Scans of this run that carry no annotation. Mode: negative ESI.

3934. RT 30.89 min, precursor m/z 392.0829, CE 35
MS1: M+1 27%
mz_array = { 120.8846, 160.1742, 186.0875, 258.9619, 260.2174, 272.1889, 277.2943, 305.6859, 320.2248, 333.1944, 345.8701, 348.2290, 373.1519, 374.0558 };
intensity_array = { 50, 15, 55, 19, 14, 31, 100, 42, 25, 20, 43, 52, 30, 70 };

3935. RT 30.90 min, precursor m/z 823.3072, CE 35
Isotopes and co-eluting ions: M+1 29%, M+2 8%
mz_array = { 274.7653, 411.1688, 412.3619, 499.7645, 656.0762, 696.4046, 737.4739, 738.3017, 778.2294, 785.5150, 788.6913, 793.4072, 794.5010, 806.3497 };
intensity_array = { 10, 76, 52, 9, 14, 10, 11, 12, 11, 10, 16, 100, 52, 32 };

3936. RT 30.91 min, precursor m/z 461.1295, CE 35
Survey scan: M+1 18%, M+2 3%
mz_array = { 192.9945, 337.1246, 338.1141, 355.1326, 356.1332 };
intensity_array = { 14, 50, 27, 100, 44 };

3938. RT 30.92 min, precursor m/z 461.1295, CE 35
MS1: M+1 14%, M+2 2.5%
mz_array = { 193.0831, 337.1093, 355.1148 };
intensity_array = { 15, 63, 100 };

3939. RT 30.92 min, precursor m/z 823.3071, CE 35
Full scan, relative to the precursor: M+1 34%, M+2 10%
mz_array = { 329.1344, 411.2172, 412.2299, 495.4083, 599.0578, 629.5042, 646.4424, 749.2660, 755.9913, 777.8970, 793.5322, 794.4752, 805.4126, 806.4212 };
intensity_array = { 4, 65, 100, 7, 8, 6, 9, 15, 5, 8, 52, 20, 9, 12 };

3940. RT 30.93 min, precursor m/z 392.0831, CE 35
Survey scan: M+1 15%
mz_array = { 149.0652, 249.2388, 259.2246, 270.0293, 272.1375, 277.2419, 305.2735, 306.2657, 334.3125, 346.1013, 348.1458, 349.1371, 374.0851, 375.2009 };
intensity_array = { 5, 14, 8, 6, 16, 100, 10, 15, 8, 27, 45, 6, 58, 7 };

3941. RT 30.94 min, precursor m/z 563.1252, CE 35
mz_array = { 224.9457, 458.7906, 463.0046, 517.1690, 518.4506, 519.3146, 545.2429 };
intensity_array = { 8, 4, 5, 5, 6, 100, 6 };

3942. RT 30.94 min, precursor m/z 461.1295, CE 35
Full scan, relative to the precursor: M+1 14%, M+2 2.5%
mz_array = { 193.0723, 194.0857, 337.1105, 338.1995, 355.1723, 356.1901 };
intensity_array = { 17, 5, 53, 34, 100, 50 };

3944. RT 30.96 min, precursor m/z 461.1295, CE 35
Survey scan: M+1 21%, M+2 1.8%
mz_array = { 193.0362, 337.1395, 355.1130 };
intensity_array = { 15, 60, 100 };

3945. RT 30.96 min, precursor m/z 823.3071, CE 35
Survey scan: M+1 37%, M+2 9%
mz_array = { 411.3439, 412.3437, 467.1790, 656.1454, 659.4741, 692.3523, 693.5128, 764.1406, 768.3190, 780.5927, 793.5213, 794.3990, 805.5689, 806.3719 };
intensity_array = { 81, 100, 5, 5, 11, 11, 4, 5, 11, 16, 75, 30, 9, 6 };

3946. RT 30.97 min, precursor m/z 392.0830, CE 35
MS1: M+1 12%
mz_array = { 160.9392, 179.0234, 222.8211, 254.0808, 271.2396, 277.0897, 283.3533, 296.2046, 345.1954, 346.0886, 348.2609, 356.2622, 357.4124, 374.4536 };
intensity_array = { 10, 19, 8, 19, 13, 100, 9, 9, 32, 23, 49, 8, 12, 15 };

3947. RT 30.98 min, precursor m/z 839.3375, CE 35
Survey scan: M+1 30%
mz_array = { 400.1826, 422.3668, 534.2280, 597.4937, 667.1122, 697.4323, 707.4258, 723.2559, 797.4888, 805.3218, 808.5530, 809.5758, 820.4859, 821.3093 };
intensity_array = { 23, 26, 21, 27, 21, 22, 54, 21, 62, 21, 46, 61, 21, 100 };

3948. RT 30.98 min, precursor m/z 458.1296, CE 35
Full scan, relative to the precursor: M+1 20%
mz_array = { 200.1131, 275.3164, 293.2911, 297.1050, 325.2251, 329.0496, 370.2483, 377.9231, 399.3249, 411.2916, 412.3426, 413.9183, 440.1882, 450.7035 };
intensity_array = { 11, 6, 9, 12, 15, 100, 7, 9, 7, 11, 49, 11, 41, 13 };

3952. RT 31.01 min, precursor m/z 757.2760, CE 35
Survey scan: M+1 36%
mz_array = { 295.2359, 329.1815, 427.3532 };
intensity_array = { 8, 63, 100 };

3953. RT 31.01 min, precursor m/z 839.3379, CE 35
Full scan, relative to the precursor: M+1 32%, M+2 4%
mz_array = { 411.3053, 508.9719, 509.6150, 566.2004, 707.2545, 710.2357, 737.1220, 775.4341, 803.2141, 808.4949, 809.4362, 811.8674, 820.3237, 821.4590 };
intensity_array = { 21, 22, 24, 20, 44, 23, 31, 22, 30, 100, 47, 32, 36, 33 };

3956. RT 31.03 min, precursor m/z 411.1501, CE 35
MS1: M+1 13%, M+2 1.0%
mz_array = { 128.9590, 157.0465, 160.9920, 175.0131, 235.0950, 293.2824, 331.2048, 349.2509, 351.1860, 365.3060, 375.1618, 393.2779 };
intensity_array = { 4, 13, 16, 36, 100, 11, 5, 25, 49, 10, 9, 62 };

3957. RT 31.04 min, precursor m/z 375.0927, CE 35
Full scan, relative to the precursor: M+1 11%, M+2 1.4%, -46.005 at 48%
mz_array = { 329.1787 };
intensity_array = { 100 };

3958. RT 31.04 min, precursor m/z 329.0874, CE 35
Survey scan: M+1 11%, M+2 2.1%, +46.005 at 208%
mz_array = { 166.9488 };
intensity_array = { 100 };

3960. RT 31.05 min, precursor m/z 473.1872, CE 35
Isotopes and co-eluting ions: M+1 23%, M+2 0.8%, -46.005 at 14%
mz_array = { 254.0871, 306.0553, 384.1664, 411.2967, 427.2559, 428.2442, 429.9063, 456.3482 };
intensity_array = { 6, 9, 7, 15, 51, 100, 33, 6 };

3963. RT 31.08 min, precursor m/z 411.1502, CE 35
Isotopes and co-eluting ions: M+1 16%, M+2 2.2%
mz_array = { 156.9969, 161.0381, 174.9252, 235.0577, 241.1475, 275.0258, 331.1330, 337.1829, 349.2519, 351.1874, 365.1925, 367.3233, 375.2279, 393.2765 };
intensity_array = { 26, 18, 47, 87, 17, 7, 8, 8, 43, 53, 30, 10, 8, 100 };

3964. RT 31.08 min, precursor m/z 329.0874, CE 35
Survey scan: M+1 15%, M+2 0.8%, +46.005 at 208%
mz_array = { 166.9839 };
intensity_array = { 100 };

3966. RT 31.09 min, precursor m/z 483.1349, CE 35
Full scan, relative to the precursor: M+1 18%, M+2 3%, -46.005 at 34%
mz_array = { 439.2688 };
intensity_array = { 100 };

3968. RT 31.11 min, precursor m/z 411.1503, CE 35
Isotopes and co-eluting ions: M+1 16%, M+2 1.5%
mz_array = { 130.9322, 142.8741, 156.9854, 161.1150, 175.0280, 235.1531, 240.9824, 253.7305, 331.2560, 349.1893, 351.2216, 365.2302, 367.2220, 393.1607 };
intensity_array = { 5, 6, 25, 5, 57, 99, 7, 4, 8, 33, 69, 23, 8, 100 };

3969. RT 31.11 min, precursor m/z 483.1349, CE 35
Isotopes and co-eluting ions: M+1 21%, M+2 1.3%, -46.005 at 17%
mz_array = { 439.2260 };
intensity_array = { 100 };

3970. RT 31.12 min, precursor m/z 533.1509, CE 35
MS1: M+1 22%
mz_array = { 195.0020, 337.1825, 357.2119, 471.1765, 489.3123, 515.2761 };
intensity_array = { 100, 34, 11, 13, 8, 21 };

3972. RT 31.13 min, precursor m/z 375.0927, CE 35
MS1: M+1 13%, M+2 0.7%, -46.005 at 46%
mz_array = { 110.8447, 179.1143, 195.1418, 249.1710, 255.2857, 256.2165, 274.1047, 285.9972, 296.1893, 299.9849, 330.1436, 331.9275, 346.3050, 358.2622 };
intensity_array = { 16, 17, 11, 13, 9, 12, 11, 19, 9, 17, 100, 16, 10, 15 };

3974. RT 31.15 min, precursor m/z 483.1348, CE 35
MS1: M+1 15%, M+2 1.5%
mz_array = { 439.1996 };
intensity_array = { 100 };

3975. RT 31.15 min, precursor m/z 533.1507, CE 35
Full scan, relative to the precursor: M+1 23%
mz_array = { 195.0797, 319.0676, 337.1855, 357.1194, 471.2486, 489.2683, 515.1894 };
intensity_array = { 100, 4, 33, 9, 16, 5, 24 };

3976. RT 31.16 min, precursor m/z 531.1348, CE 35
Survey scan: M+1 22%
mz_array = { 178.0361, 193.1117 };
intensity_array = { 6, 100 };

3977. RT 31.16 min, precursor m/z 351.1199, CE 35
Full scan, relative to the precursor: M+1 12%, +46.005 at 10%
mz_array = { 138.0633, 189.0305, 224.1349, 231.0956, 259.1602, 261.1269, 277.1938, 289.0710, 291.2137, 303.2010, 306.9922, 315.1594, 321.2220, 333.1967 };
intensity_array = { 99, 48, 7, 9, 28, 21, 100, 57, 85, 7, 17, 5, 24, 38 };

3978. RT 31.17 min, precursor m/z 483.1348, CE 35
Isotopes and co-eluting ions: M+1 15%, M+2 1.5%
mz_array = { 439.2582, 440.2561 };
intensity_array = { 41, 100 };

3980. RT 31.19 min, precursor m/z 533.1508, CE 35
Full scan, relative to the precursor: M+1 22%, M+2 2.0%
mz_array = { 194.9879, 337.2474, 357.0153, 471.1997, 515.2444 };
intensity_array = { 100, 31, 10, 18, 21 };

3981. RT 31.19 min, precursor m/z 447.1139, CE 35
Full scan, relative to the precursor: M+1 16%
mz_array = { 134.9689, 150.9379, 151.9807, 152.9779, 161.0641, 163.0664, 177.0385, 179.0965, 207.0290, 271.1207, 297.2638, 315.1141, 403.2591, 429.2600 };
intensity_array = { 9, 24, 47, 12, 20, 42, 26, 19, 31, 60, 14, 100, 21, 26 };

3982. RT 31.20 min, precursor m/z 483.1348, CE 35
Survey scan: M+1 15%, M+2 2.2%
mz_array = { 439.1967, 440.2221, 465.2367 };
intensity_array = { 47, 100, 6 };

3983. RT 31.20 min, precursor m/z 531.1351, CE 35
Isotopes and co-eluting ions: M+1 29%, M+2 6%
mz_array = { 177.9595, 192.9734 };
intensity_array = { 6, 100 };

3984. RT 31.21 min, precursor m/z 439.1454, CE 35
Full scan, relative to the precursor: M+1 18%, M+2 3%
mz_array = { 157.0253, 175.0648, 221.1761, 241.0457, 335.2289, 353.2861, 379.2753, 392.1976, 393.1452, 394.3022, 395.3031, 397.4029, 403.2395, 421.2174 };
intensity_array = { 7, 11, 23, 27, 100, 14, 18, 7, 10, 5, 13, 6, 5, 28 };

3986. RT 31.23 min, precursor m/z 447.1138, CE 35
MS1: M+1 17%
mz_array = { 150.9580, 151.9753, 153.0708, 160.8948, 163.0946, 177.0397, 179.0287, 207.0792, 271.1888, 297.1070, 315.2071, 403.1255, 428.6575, 429.3258 };
intensity_array = { 18, 47, 11, 22, 37, 27, 24, 19, 53, 11, 100, 16, 10, 15 };

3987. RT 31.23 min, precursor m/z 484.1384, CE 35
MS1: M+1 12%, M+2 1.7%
mz_array = { 439.3302, 440.3073 };
intensity_array = { 38, 100 };

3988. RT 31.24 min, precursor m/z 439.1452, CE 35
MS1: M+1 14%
mz_array = { 156.9426, 174.9870, 195.1274, 221.0960, 241.0622, 317.1889, 321.2022, 335.2675, 353.1665, 379.1613, 393.0405, 395.1231, 397.1319, 421.2455 };
intensity_array = { 6, 10, 11, 23, 32, 5, 5, 100, 18, 29, 5, 9, 6, 37 };

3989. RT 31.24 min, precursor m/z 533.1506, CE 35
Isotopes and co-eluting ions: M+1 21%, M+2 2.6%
mz_array = { 174.9457, 195.0774, 196.0176, 337.1889, 338.1810, 357.0001, 358.1448, 471.5463, 472.3159, 474.2587, 489.7741, 515.2405, 516.2789 };
intensity_array = { 4, 100, 57, 21, 24, 11, 13, 5, 15, 6, 5, 8, 37 };

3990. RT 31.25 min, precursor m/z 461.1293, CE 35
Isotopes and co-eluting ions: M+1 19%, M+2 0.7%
mz_array = { 193.0706, 337.1575, 338.1940, 355.0826, 356.1489, 417.1977 };
intensity_array = { 15, 55, 24, 100, 43, 6 };

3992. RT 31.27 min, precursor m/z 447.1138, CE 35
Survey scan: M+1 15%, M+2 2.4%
mz_array = { 151.0589, 151.9763, 153.0117, 161.0190, 163.0172, 177.0515, 179.1244, 207.0800, 219.0071, 271.0352, 297.2072, 315.1910, 403.1698, 429.3397 };
intensity_array = { 22, 49, 13, 16, 43, 23, 22, 26, 7, 55, 15, 100, 14, 20 };

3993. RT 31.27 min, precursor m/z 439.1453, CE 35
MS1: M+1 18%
mz_array = { 157.0161, 174.9688, 195.1048, 221.1609, 241.0745, 317.1022, 335.2183, 353.1912, 377.0110, 379.1596, 392.1522, 395.2134, 397.3321, 421.2409 };
intensity_array = { 8, 15, 6, 20, 24, 5, 100, 20, 11, 30, 10, 13, 7, 46 };

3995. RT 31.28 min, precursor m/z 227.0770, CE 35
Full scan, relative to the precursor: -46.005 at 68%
mz_array = { 181.0032 };
intensity_array = { 100 };

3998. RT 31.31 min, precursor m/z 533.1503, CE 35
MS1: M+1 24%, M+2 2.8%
mz_array = { 175.0304, 195.0105, 196.0388, 217.8950, 277.1745, 337.3317, 338.2449, 357.2184, 358.1273, 472.2065, 490.3759, 515.5535, 516.3727 };
intensity_array = { 7, 100, 82, 4, 7, 27, 17, 5, 7, 20, 5, 19, 43 };

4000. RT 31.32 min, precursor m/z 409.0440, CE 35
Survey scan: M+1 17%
mz_array = { 241.0609 };
intensity_array = { 100 };

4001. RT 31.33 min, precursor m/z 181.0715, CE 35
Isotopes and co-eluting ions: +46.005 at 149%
mz_array = { 59.0402, 70.9434, 88.9728, 100.9792, 112.9600, 118.8880, 131.0138, 142.9270, 148.9603, 161.0392, 162.9895 };
intensity_array = { 4, 5, 27, 41, 9, 35, 14, 9, 9, 7, 100 };

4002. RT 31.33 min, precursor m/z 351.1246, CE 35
mz_array = { 138.0624, 189.0089, 231.1171, 259.1334, 261.1241, 277.0917, 289.2000, 291.1518, 303.2501, 307.1369, 321.2328, 333.0486 };
intensity_array = { 12, 50, 15, 9, 27, 16, 80, 100, 10, 15, 7, 32 };

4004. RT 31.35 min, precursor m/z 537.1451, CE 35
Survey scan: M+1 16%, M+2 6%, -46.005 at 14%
mz_array = { 329.1196, 360.9470, 375.2558, 432.2850, 451.2236, 471.2770, 482.3912, 490.3885, 491.0895, 492.8671, 519.4357 };
intensity_array = { 100, 10, 11, 4, 8, 6, 6, 16, 40, 4, 19 };

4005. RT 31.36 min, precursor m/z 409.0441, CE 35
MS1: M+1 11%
mz_array = { 240.9913 };
intensity_array = { 100 };

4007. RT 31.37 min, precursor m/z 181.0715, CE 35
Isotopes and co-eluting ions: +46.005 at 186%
mz_array = { 58.9381, 70.9880, 88.8995, 100.9012, 112.9330, 114.9980, 118.8501, 130.9867, 142.9656, 148.9541, 160.9108, 163.0807 };
intensity_array = { 5, 5, 30, 39, 13, 4, 39, 18, 15, 10, 9, 100 };

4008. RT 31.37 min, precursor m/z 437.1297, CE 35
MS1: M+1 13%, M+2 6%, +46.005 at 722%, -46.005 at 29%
mz_array = { 241.0982, 391.1656, 393.0969 };
intensity_array = { 7, 100, 5 };

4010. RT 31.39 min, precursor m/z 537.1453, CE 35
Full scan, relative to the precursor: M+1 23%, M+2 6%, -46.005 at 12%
mz_array = { 329.0976, 361.1669, 450.8122, 475.1551, 490.3257, 490.9999, 519.1716 };
intensity_array = { 100, 7, 8, 5, 13, 51, 19 };

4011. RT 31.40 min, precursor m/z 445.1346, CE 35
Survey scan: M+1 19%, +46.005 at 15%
mz_array = { 160.9706, 401.1968 };
intensity_array = { 8, 100 };

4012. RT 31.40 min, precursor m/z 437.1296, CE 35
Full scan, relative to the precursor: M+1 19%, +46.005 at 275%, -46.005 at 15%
mz_array = { 241.0608, 391.1819, 393.2104 };
intensity_array = { 7, 100, 5 };

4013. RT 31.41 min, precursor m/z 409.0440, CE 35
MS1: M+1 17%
mz_array = { 240.9486, 363.2233 };
intensity_array = { 100, 4 };

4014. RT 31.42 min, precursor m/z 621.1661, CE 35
mz_array = { 329.1659, 577.2477 };
intensity_array = { 6, 100 };

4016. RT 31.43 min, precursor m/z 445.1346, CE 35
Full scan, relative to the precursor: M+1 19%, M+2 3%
mz_array = { 161.0126, 401.1929 };
intensity_array = { 8, 100 };

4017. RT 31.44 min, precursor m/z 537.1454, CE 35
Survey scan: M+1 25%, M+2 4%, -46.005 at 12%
mz_array = { 329.1985, 361.1647, 439.2795, 451.2819, 456.3262, 490.1719, 490.9260, 519.2179 };
intensity_array = { 100, 5, 5, 5, 4, 11, 53, 11 };

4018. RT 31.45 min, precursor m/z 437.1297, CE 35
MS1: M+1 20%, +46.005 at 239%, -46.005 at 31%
mz_array = { 240.9723, 391.2665, 393.1375 };
intensity_array = { 6, 100, 5 };

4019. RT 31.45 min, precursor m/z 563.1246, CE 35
mz_array = { 519.1855 };
intensity_array = { 100 };

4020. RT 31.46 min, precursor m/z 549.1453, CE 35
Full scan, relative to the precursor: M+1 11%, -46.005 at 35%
mz_array = { 249.1619, 267.1147, 369.0867, 387.2131, 429.1672, 505.1904, 531.2533 };
intensity_array = { 46, 15, 24, 100, 7, 7, 5 };

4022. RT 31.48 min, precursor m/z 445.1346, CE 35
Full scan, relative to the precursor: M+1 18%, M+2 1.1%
mz_array = { 160.9986, 401.2644 };
intensity_array = { 7, 100 };

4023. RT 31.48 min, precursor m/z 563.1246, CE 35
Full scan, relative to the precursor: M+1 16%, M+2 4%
mz_array = { 519.1942 };
intensity_array = { 100 };

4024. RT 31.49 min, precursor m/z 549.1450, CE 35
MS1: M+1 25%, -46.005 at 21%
mz_array = { 249.0326, 267.0952, 369.1523, 387.2178, 429.2886, 505.3759, 531.2910 };
intensity_array = { 61, 22, 15, 100, 6, 5, 5 };

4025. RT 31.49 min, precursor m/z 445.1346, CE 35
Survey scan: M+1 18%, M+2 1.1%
mz_array = { 161.0363, 268.9149, 401.1983, 402.2335 };
intensity_array = { 9, 5, 100, 38 };

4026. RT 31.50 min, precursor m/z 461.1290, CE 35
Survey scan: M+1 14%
mz_array = { 137.0388, 160.9590, 179.1404, 193.0405, 220.9842, 255.1259, 299.1947, 329.2788, 337.1464, 355.0858, 415.2094, 417.1600, 443.1548 };
intensity_array = { 11, 5, 4, 17, 5, 8, 8, 5, 54, 100, 6, 41, 5 };

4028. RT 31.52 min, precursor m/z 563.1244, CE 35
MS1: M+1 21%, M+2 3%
mz_array = { 519.1977 };
intensity_array = { 100 };

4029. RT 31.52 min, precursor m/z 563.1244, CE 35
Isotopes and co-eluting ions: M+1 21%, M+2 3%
mz_array = { 519.1669, 520.2428 };
intensity_array = { 6, 100 };

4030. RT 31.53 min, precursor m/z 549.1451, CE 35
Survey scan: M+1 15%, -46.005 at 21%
mz_array = { 249.1669, 267.1088, 369.1536, 387.2214, 429.2242, 505.3724 };
intensity_array = { 39, 17, 20, 100, 7, 6 };

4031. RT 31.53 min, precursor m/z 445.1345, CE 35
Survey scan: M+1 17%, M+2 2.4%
mz_array = { 160.9485, 268.9304, 401.2131, 402.2050 };
intensity_array = { 8, 4, 100, 33 };

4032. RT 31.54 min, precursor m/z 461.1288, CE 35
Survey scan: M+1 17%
mz_array = { 136.9019, 161.0691, 179.1412, 193.1872, 220.9416, 254.8633, 299.2824, 329.1079, 337.1684, 355.1404, 417.2769, 419.3744, 443.0016 };
intensity_array = { 30, 19, 4, 14, 6, 18, 5, 6, 41, 62, 100, 8, 12 };

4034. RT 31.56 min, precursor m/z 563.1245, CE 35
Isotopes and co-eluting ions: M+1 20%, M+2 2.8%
mz_array = { 519.3459, 520.3024 };
intensity_array = { 8, 100 };

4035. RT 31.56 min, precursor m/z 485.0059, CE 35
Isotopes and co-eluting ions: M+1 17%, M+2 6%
mz_array = { 320.9726, 405.1031, 440.2310 };
intensity_array = { 4, 100, 28 };

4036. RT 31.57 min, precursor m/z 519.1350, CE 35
mz_array = { 165.0908, 170.9816, 175.0444, 283.1483, 301.1198, 415.1955, 433.2888, 438.9136, 445.2416, 459.1492, 469.1740, 483.1398, 487.3375, 501.2165 };
intensity_array = { 10, 12, 25, 18, 25, 100, 10, 13, 54, 50, 19, 16, 12, 69 };

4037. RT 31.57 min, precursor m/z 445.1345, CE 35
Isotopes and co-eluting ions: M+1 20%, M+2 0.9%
mz_array = { 161.0135, 401.2018, 402.2131 };
intensity_array = { 9, 100, 30 };

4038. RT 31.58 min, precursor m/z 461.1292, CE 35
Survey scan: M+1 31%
mz_array = { 136.9553, 160.9644, 191.0677, 193.1092, 221.0732, 253.2448, 255.2042, 299.2424, 329.3345, 337.0613, 355.1642, 415.0551, 417.2365, 443.2489 };
intensity_array = { 40, 24, 5, 8, 11, 5, 18, 20, 12, 41, 59, 7, 100, 11 };

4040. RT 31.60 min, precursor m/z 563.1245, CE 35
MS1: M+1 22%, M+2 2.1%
mz_array = { 519.4268, 520.2512 };
intensity_array = { 8, 100 };

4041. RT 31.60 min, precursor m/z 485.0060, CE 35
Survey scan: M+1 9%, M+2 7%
mz_array = { 405.1089, 440.3143 };
intensity_array = { 100, 10 };

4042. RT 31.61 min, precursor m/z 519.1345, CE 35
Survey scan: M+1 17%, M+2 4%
mz_array = { 175.0714, 223.2575, 282.9097, 301.2256, 329.1074, 343.0592, 379.2201, 415.1393, 433.2374, 445.2994, 459.2570, 469.1509, 474.4186, 501.2697 };
intensity_array = { 15, 12, 8, 13, 16, 21, 8, 98, 31, 100, 19, 12, 20, 93 };

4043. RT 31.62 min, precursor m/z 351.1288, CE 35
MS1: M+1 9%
mz_array = { 171.1483, 189.0437, 231.1852, 259.1716, 261.1121, 277.2173, 289.1219, 291.2226, 303.1488, 307.1846, 333.1802 };
intensity_array = { 5, 100, 18, 8, 20, 7, 56, 73, 4, 8, 21 };

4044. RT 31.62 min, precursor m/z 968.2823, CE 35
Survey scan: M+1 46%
mz_array = { 651.3793, 695.2643, 795.1380, 839.3316, 906.3022, 924.3623, 950.3671 };
intensity_array = { 14, 100, 14, 28, 11, 33, 38 };

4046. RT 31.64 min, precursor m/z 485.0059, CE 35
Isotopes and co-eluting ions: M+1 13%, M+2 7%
mz_array = { 405.1296, 440.2113 };
intensity_array = { 100, 4 };

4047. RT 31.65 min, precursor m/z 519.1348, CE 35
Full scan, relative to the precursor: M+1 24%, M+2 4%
mz_array = { 174.8654, 193.0009, 219.9437, 301.3231, 329.2176, 343.1031, 379.2457, 415.2242, 433.2333, 445.3065, 459.2025, 474.4766, 487.2217, 501.1872 };
intensity_array = { 18, 7, 7, 8, 7, 8, 15, 100, 18, 74, 41, 22, 7, 36 };

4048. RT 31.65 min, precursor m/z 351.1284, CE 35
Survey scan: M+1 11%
mz_array = { 171.0724, 184.0646, 189.0208, 231.1454, 259.1631, 261.1365, 289.1566, 291.1248, 303.1288, 305.0259, 307.1532, 333.1009 };
intensity_array = { 7, 5, 100, 24, 10, 22, 100, 71, 8, 5, 16, 35 };

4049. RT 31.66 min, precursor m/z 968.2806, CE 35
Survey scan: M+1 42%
mz_array = { 651.3779, 695.2414, 795.4016, 839.3013, 906.4256, 924.3606, 950.3154 };
intensity_array = { 13, 100, 11, 25, 10, 33, 47 };

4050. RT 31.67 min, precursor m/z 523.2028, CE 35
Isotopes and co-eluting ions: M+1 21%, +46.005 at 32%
mz_array = { 359.0068, 359.9420, 443.1417, 463.3631, 477.3282, 487.1728, 505.2100 };
intensity_array = { 100, 5, 16, 8, 43, 5, 25 };

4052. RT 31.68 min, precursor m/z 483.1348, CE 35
mz_array = { 307.2755, 339.0703, 439.2177, 461.7867, 465.2799 };
intensity_array = { 6, 10, 100, 5, 12 };

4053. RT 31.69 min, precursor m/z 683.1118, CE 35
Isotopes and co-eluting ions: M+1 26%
mz_array = { 283.0287, 327.0678, 639.2757 };
intensity_array = { 100, 5, 92 };

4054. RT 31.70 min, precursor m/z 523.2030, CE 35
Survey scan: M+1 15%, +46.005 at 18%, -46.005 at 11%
mz_array = { 321.0287, 356.2757, 358.9734, 442.2240, 443.2150, 444.3800, 461.1369, 465.1257, 476.7517, 477.3653, 479.3660, 487.3098, 493.4642, 505.3161 };
intensity_array = { 4, 4, 100, 5, 13, 4, 6, 5, 7, 75, 5, 5, 5, 44 };

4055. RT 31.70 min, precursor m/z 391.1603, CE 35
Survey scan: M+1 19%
mz_array = { 161.0127, 165.0629, 179.1095, 259.1094, 345.1388, 347.2084, 373.1973 };
intensity_array = { 14, 4, 6, 5, 100, 5, 7 };

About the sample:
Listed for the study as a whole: Petroselinum crispum, blank sample
MS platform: LTQ-FT (Thermo Fisher Scientific)
Sample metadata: cultivar: Paramount; tissue: root; treatment: cultivation shelf grown
Title: LC-MS analysis of parsley
Accession: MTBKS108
